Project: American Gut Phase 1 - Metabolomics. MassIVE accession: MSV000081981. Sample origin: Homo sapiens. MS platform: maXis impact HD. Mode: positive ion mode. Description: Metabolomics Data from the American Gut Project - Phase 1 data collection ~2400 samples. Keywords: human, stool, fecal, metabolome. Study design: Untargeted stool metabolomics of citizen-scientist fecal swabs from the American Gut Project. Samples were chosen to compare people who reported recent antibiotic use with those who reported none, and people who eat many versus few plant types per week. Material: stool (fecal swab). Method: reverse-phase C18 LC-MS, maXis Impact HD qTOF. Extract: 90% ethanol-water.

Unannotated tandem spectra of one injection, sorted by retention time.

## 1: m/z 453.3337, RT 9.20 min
453.3313[1000]
451.3889[107]
451.3499[45]
451.2248[144]
435.3495[59]
434.2722[45]
304.8478[65]
292.9771[48]
289.1495[85]
247.1758[99]
206.0536[118]
188.0390[70]
187.0359[665]
168.1823[54]
98.9810[65]

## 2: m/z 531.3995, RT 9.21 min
529.4075[105]
528.5118[52]
510.4894[68]
432.3892[81]
431.3876[279]
430.3799[1000]
402.6905[52]
265.1075[253]
262.2499[91]
253.1484[54]
235.0925[50]
166.0956[92]
165.0909[603]
164.0832[229]
137.0950[100]
136.0904[61]
121.0637[96]
101.0709[207]

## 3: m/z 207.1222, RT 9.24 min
207.1248[1000]
166.0745[79]
165.1143[622]
164.0938[56]
150.0686[93]
148.0854[297]
124.0847[184]
85.0455[82]

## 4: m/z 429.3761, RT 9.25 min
429.3714[1000]
427.2979[467]
383.3751[148]
316.0836[91]
302.2272[88]
233.1573[97]
219.1382[100]
207.0998[121]
203.1476[79]
203.1017[106]
190.9017[146]
167.0698[279]
166.0925[115]
165.0869[155]
165.0518[206]
101.0725[82]
96.9236[115]
95.0874[91]

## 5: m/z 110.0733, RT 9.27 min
110.0704[1000]
90.5081[71]

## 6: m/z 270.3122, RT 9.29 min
252.1461[328]
251.2011[492]
241.2121[295]
240.0176[328]
231.1032[476]
230.1405[1000]
230.0980[361]
226.2454[443]
219.9165[508]
213.1221[361]
189.1573[328]
168.0255[377]
161.0397[508]
148.0804[328]
124.0873[410]
110.1099[328]
108.0713[508]
101.0696[295]

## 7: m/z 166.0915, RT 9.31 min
150.0798[36]
149.0739[23]
148.0912[49]
137.1153[35]
126.0557[23]
125.0684[24]
124.0871[1000]
123.0902[28]
108.0501[31]
84.0438[46]
75.0075[35]

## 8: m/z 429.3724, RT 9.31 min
429.3766[1000]
427.3035[433]
427.2325[71]
427.1215[64]
411.3672[56]
205.1272[92]
191.1026[56]
180.0386[64]
175.1129[69]
165.0910[433]
151.0747[53]
148.0526[102]
125.1371[84]
121.0995[59]
120.0863[66]
101.0584[76]
85.1044[56]
85.0277[74]

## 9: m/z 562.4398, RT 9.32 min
562.4479[1000]
560.5281[69]
560.3905[133]
559.4470[71]
559.3800[193]
515.3384[121]
459.3083[75]
327.3367[155]
311.3182[135]
310.3092[643]
299.3100[75]
284.2956[69]
283.2874[121]
282.2776[484]
281.2966[123]
223.1230[65]
126.0677[89]
95.0852[69]

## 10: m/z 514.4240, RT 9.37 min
514.4265[1000]
512.5131[128]
512.4643[90]
511.3887[103]
494.4890[103]
431.2298[79]
273.2485[117]
266.2064[93]
204.0600[83]
178.0621[93]
176.9581[155]
168.0431[103]
151.1815[86]
147.1158[97]
128.0677[90]
126.0614[100]
109.0976[79]
101.0704[93]

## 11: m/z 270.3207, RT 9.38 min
252.9358[381]
230.1424[1000]
187.1022[762]
124.0872[762]

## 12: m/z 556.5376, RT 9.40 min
554.4213[241]
554.3594[266]
553.3436[305]
549.4605[138]
539.5279[414]
538.5215[906]
438.4250[158]
434.2330[153]
285.0153[182]
284.2917[1000]
266.2865[458]
244.1866[158]
227.1981[143]
130.0786[158]
124.0869[296]
98.9834[158]
87.0440[468]
76.0423[167]

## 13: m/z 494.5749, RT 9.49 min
457.3395[335]
453.3263[330]
435.3539[269]
424.3118[192]
417.8163[110]
387.1915[154]
327.2162[121]
311.1873[192]
284.8147[170]
269.2932[110]
268.3045[115]
267.1761[165]
187.0359[148]
177.1037[148]
171.0105[137]
127.0354[126]
98.9832[1000]
90.9735[121]

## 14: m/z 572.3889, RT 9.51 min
572.3892[1000]
570.4189[118]
570.3483[59]
570.3112[53]
569.9563[55]
569.7057[61]
569.4395[53]
569.1404[53]
565.5895[64]
553.3917[80]
309.2003[52]
298.2138[57]
234.0211[50]
228.2023[151]
206.1973[55]
183.1775[73]
137.1299[59]
80.9478[50]

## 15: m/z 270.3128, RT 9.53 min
233.2092[340]
230.1415[944]
227.2590[547]
227.1188[453]
213.1091[359]
209.1844[491]
148.0868[1000]
85.0999[963]

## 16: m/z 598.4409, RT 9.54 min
598.4448[1000]
595.7424[71]
595.3908[127]
595.2925[93]
595.0677[81]
594.0911[124]
357.2101[87]
356.2112[298]
322.2468[81]
313.1270[65]
237.1281[62]
235.9640[81]
193.1953[81]
139.0707[68]
133.0858[71]
124.0861[149]
116.0736[90]
106.0508[78]

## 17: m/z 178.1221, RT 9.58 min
178.1204[1000]
144.0695[83]
136.0921[114]
119.0488[181]

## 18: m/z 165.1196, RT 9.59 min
148.0872[139]
138.1022[60]
125.0702[102]
124.0858[1000]
124.0555[62]
123.9350[58]
122.0691[44]
84.0452[41]

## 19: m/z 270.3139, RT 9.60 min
270.3171[1000]
255.1284[41]
240.1286[47]
230.1426[120]
200.0831[47]
189.1232[101]
156.0154[43]
148.0906[97]
125.0215[36]
101.0722[39]

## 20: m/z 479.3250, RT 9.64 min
479.3235[1000]
477.4141[48]
477.3076[66]
436.3614[99]
435.3799[90]
433.3661[105]
362.2827[99]
311.9190[93]
311.3033[51]
286.9859[69]
226.9568[57]
218.0800[63]
124.9380[147]
101.0762[123]
98.9849[204]
89.0603[54]

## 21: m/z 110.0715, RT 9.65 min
110.0716[1000]
92.0532[72]

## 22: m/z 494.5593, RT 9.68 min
492.5516[280]
479.3903[280]
474.3590[256]
466.8356[354]
454.9695[268]
453.3377[317]
436.3613[268]
435.3658[1000]
433.3451[317]
421.3438[256]
414.3390[244]
374.3876[293]
363.9646[329]
324.1737[354]
233.0255[500]
183.0623[232]
162.9034[427]
158.9552[256]

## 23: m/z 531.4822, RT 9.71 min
531.4832[1000]
529.3572[40]
514.0574[32]
372.1608[31]
362.9317[29]
361.1956[34]
323.9681[29]
271.1226[63]
269.1404[47]
228.2059[34]
226.9423[29]
218.0703[29]
211.0418[40]
209.1151[32]
199.0192[34]
158.9617[74]
140.9006[31]
101.0749[61]

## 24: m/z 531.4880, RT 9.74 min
531.4900[1000]
529.3738[115]
529.3163[103]
513.1305[65]
488.6803[79]
465.2193[58]
322.9709[55]
319.0664[43]
299.3049[67]
257.1387[67]
233.0278[60]
229.9463[48]
226.9498[60]
190.8993[70]
169.0333[41]
158.0195[77]
98.0667[43]
84.0811[46]

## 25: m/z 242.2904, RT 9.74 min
242.2877[1000]
199.2211[53]
160.1130[91]
157.0965[75]
113.1287[96]

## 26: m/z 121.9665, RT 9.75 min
121.9672[522]
95.0628[565]
83.0579[1000]

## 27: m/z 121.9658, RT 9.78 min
121.9637[1000]
106.0665[579]

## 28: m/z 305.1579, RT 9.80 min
305.1543[1000]
303.1984[35]
303.1796[29]
303.1533[29]
262.2032[56]
228.2296[34]
212.2411[139]
204.1266[39]
191.0142[42]
190.0240[68]
168.0395[34]
146.0649[25]
131.0072[45]
118.9982[29]
91.0520[63]
87.9742[57]

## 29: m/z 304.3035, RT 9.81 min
304.3000[1000]
302.2626[101]
300.7628[141]
250.1077[97]
212.2381[282]
190.0176[308]
153.1122[88]
105.0051[115]
104.0063[119]
91.0544[339]
87.9725[159]
82.0269[185]

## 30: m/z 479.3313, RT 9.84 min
477.2415[407]
465.3802[1000]
412.8586[352]
341.1416[370]
340.3655[370]
311.1356[370]
283.1778[630]
275.1523[389]
268.9945[352]
267.1724[630]
206.1185[389]
199.1730[426]
157.1252[389]
127.1119[352]
124.9375[685]
116.9939[574]
98.9836[963]
80.9729[482]

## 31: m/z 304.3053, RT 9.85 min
302.3024[387]
285.1035[339]
264.0995[339]
258.0203[532]
248.7933[339]
218.9060[306]
212.2426[1000]
204.0793[597]
190.0194[936]
168.0341[839]
158.9607[403]
151.0072[323]
149.0983[500]
147.0022[306]
91.0530[936]
90.9764[710]
87.9779[500]
82.9458[500]

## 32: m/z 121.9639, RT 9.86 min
122.0951[746]
122.0698[246]
121.9662[1000]
121.0973[456]

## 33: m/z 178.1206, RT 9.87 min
178.1229[1000]
160.1131[86]
147.0762[78]
136.0880[51]
120.0809[70]
119.0499[61]
116.0680[72]
91.0557[94]

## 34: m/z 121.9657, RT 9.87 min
122.0953[143]
122.0721[97]
121.9646[1000]
121.0356[109]

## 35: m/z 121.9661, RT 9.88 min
121.9637[1000]
107.0606[739]
83.1164[783]

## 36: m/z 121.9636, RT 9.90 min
121.9659[1000]
105.0711[188]

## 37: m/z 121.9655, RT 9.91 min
121.9673[1000]
105.0694[385]

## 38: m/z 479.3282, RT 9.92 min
479.3217[1000]
345.2345[55]
335.0135[48]
329.1377[44]
312.9719[55]
311.1320[103]
267.1675[111]
241.1351[63]
227.0270[65]
214.2538[53]
187.0253[59]
185.8951[55]
176.1075[61]
167.0701[59]
161.0947[74]
152.9638[40]
124.9345[46]
87.9779[78]

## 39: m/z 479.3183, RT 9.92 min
476.2910[487]
435.3567[137]
408.8706[171]
363.1207[359]
359.2248[282]
344.1656[291]
335.2218[162]
312.1336[179]
311.1290[171]
311.0511[171]
270.3111[188]
216.9223[282]
176.0650[274]
163.0055[282]
158.9640[154]
156.0841[171]
124.9392[1000]
82.9438[376]

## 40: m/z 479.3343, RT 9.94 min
424.8396[477]
375.9494[545]
356.3562[591]
344.1167[568]
312.1398[454]
312.0423[864]
276.9872[454]
268.1599[432]
265.9968[613]
252.0807[682]
249.9710[568]
226.9484[1000]
204.9831[659]
142.9426[477]
140.0043[477]
131.0327[704]
124.9378[523]
99.1180[545]

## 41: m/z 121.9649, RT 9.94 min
121.9658[1000]
83.0632[175]

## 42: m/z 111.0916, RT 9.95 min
111.0912[1000]
108.5158[81]

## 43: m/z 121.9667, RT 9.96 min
121.9657[1000]
95.0572[283]

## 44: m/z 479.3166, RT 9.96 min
479.3232[1000]
477.4491[38]
476.9484[38]
476.2911[38]
442.0730[36]
425.2318[48]
421.1175[40]
399.2128[42]
311.9358[44]
311.1396[147]
267.1541[52]
226.9448[40]
224.0309[55]
176.1146[40]
133.0877[65]
124.9388[124]
101.0664[57]
98.9802[54]

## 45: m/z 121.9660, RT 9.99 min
121.9661[1000]
104.0443[280]

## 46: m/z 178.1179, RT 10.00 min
163.0914[188]
151.1201[178]
136.9808[287]
135.0295[337]
134.0734[198]
119.0484[1000]

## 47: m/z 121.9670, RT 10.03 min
122.0956[1000]
122.0625[491]
121.9659[733]
121.9336[207]

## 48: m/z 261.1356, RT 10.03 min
259.1099[611]
202.0249[611]
191.1558[556]
187.1439[1000]
161.1003[695]
126.0284[778]
125.0321[722]
90.9768[584]

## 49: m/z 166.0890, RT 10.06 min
125.9691[23]
125.0696[106]
124.0873[1000]
123.0780[37]
108.0559[23]
84.0424[127]
83.0626[37]

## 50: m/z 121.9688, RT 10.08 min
122.0936[917]
122.0649[619]
121.9690[1000]
121.9470[196]

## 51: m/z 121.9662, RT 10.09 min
121.9646[1000]
107.0622[333]

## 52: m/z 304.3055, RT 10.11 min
302.2570[225]
302.1361[303]
292.0466[258]
266.1101[225]
212.2364[742]
191.0187[472]
190.0217[1000]
176.1202[214]
170.0278[708]
168.0444[550]
155.9659[247]
152.0031[225]
151.0102[315]
148.0117[292]
147.0093[270]
113.0590[460]
87.9750[539]
82.0624[292]

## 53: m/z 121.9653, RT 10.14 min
122.0954[269]
122.0674[176]
121.9679[1000]

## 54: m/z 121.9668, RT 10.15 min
121.9646[1000]
94.0650[113]

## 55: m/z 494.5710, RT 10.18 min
494.5645[1000]
457.3687[36]
453.3326[20]
435.3583[25]
428.1824[26]
320.8704[25]
298.9760[21]
298.0993[20]
270.3155[22]
249.1287[20]
233.9056[30]
232.0755[28]
226.9521[44]
226.9119[21]
214.0279[21]
190.0215[22]
90.9755[42]
87.9775[25]

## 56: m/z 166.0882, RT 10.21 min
148.0870[36]
126.0661[49]
125.1059[37]
125.0786[96]
124.1619[33]
124.0861[1000]
123.0845[49]
107.0530[36]
106.0645[42]
85.0403[29]
82.0623[45]

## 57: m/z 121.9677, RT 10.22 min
121.9654[1000]
98.9509[107]

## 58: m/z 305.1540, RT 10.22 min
305.1578[1000]
303.1367[75]
257.9541[44]
248.0734[47]
243.1072[41]
212.2384[175]
209.0590[36]
190.0153[52]
188.0388[34]
186.0560[55]
170.0343[41]
168.0372[136]
151.0151[52]
147.0141[80]
105.0016[38]
104.0082[59]
91.0542[142]
82.9471[34]

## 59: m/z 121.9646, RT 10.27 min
122.0982[1000]
121.9699[482]
121.0863[295]

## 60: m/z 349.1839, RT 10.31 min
349.1844[1000]
347.3507[39]
347.1663[141]
339.2224[75]
289.1214[34]
235.1167[39]
195.0627[39]
153.1335[49]
137.0718[36]
120.0209[66]
82.9444[30]

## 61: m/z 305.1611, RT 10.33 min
303.1390[293]
258.0111[173]
251.1284[188]
249.0670[278]
241.1655[196]
229.1293[196]
217.1060[218]
213.2348[180]
212.2374[1000]
190.0202[812]
170.0316[286]
169.0408[196]
168.0277[248]
155.9649[226]
148.0099[196]
147.0125[158]
91.0527[196]
89.0770[196]

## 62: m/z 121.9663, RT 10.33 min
122.0954[812]
122.0698[205]
121.9648[1000]
121.0776[312]
121.0685[223]

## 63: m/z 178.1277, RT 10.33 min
150.0664[268]
149.0687[310]
132.0790[268]
122.0602[352]
119.0496[1000]

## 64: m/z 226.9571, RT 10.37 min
184.2084[34]
158.9637[192]
147.0944[52]
90.9774[1000]

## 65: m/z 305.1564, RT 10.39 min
305.1566[1000]
303.1364[60]
264.0581[38]
212.2384[80]
201.1246[21]
193.0411[20]
191.0262[72]
190.0114[18]
170.0284[91]
168.0352[28]
158.9634[25]
155.9660[20]
147.0173[21]
104.0131[32]
91.0538[74]
87.9781[83]

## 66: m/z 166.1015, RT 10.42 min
166.0978[1000]
149.0778[40]
148.0887[116]
147.0862[25]
125.9678[40]
125.0879[143]
124.1157[31]
124.0859[939]
107.0684[37]
83.0588[36]
82.0283[46]
81.0704[40]

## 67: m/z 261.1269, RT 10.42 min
201.1351[641]
195.0944[513]
178.1593[667]
175.0706[744]
161.0840[769]
154.0995[1000]
147.0973[487]
92.9804[513]
90.9771[487]

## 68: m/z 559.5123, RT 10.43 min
559.5167[1000]
557.4799[108]
557.4465[70]
557.3449[68]
557.3132[65]
515.3138[70]
486.4283[59]
446.1607[65]
387.2146[72]
358.9473[57]
343.9936[61]
310.1483[91]
231.1812[72]
226.9534[101]
184.8944[49]
141.0855[89]
124.0865[59]
90.9749[84]

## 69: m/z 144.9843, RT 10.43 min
144.9827[371]
131.9620[309]
123.9638[22]
121.9655[1000]
104.0449[25]

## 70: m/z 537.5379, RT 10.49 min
537.5386[916]
535.6251[26]
528.3916[21]
479.3197[77]
327.3359[25]
309.3365[22]
300.3090[60]
299.3059[316]
284.2816[22]
283.2797[229]
282.2814[1000]
281.2961[218]
258.0156[24]
254.2552[27]
226.9496[28]
147.0196[22]
96.0830[21]
90.9761[21]

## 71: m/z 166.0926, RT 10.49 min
148.0879[135]
125.1022[46]
125.0861[25]
125.0535[72]
124.1130[50]
124.0872[1000]
120.0807[34]
108.0023[36]
107.0856[27]
84.0420[88]
83.0608[45]
